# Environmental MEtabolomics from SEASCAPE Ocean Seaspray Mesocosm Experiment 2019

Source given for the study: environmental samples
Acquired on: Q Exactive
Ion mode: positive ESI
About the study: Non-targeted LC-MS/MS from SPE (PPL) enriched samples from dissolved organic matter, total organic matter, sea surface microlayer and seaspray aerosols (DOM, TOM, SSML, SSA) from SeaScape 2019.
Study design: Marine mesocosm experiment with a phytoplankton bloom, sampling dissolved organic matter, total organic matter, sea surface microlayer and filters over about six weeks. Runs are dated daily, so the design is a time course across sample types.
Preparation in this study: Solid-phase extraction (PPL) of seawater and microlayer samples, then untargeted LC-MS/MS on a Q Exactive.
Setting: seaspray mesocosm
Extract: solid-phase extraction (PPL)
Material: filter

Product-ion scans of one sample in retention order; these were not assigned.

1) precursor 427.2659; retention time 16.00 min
dominant [40-100%]: 427.2661
intermediate [10-40%]: 385.2194
minor [0-10%]: 386.2225

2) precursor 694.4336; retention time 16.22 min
dominant [40-100%]: 488.3192
intermediate [10-40%]: 489.3094, 662.4081, 694.4343
minor [0-10%]: 314.1936

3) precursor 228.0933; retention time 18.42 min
dominant [40-100%]: 228.0928
minor [0-10%]: 220.0310, 222.0468, 224.0625, 226.0780

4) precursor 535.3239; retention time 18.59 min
dominant [40-100%]: 331.2089, 535.3237
minor [0-10%]: 332.2121

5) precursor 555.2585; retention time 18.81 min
dominant [40-100%]: 149.0233, 217.0860
intermediate [10-40%]: 69.0697, 150.0266, 199.0754, 235.0965, 253.1071, 383.1126
minor [0-10%]: 218.0893, 401.1232

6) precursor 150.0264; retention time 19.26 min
dominant [40-100%]: 150.0266
intermediate [10-40%]: 122.0315
minor [0-10%]: 94.0358, 112.0465, 121.0280

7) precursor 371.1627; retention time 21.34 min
dominant [40-100%]: 371.1637
intermediate [10-40%]: 91.0570, 285.0103, 329.1920
minor [0-10%]: 119.0072, 193.0495, 255.0856, 268.9790, 303.0198, 329.0832

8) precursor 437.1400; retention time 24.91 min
dominant [40-100%]: 204.0448, 205.0520, 218.0598, 297.0089
intermediate [10-40%]: 191.0363, 217.0520, 219.0676, 232.0754, 285.0088, 409.1183
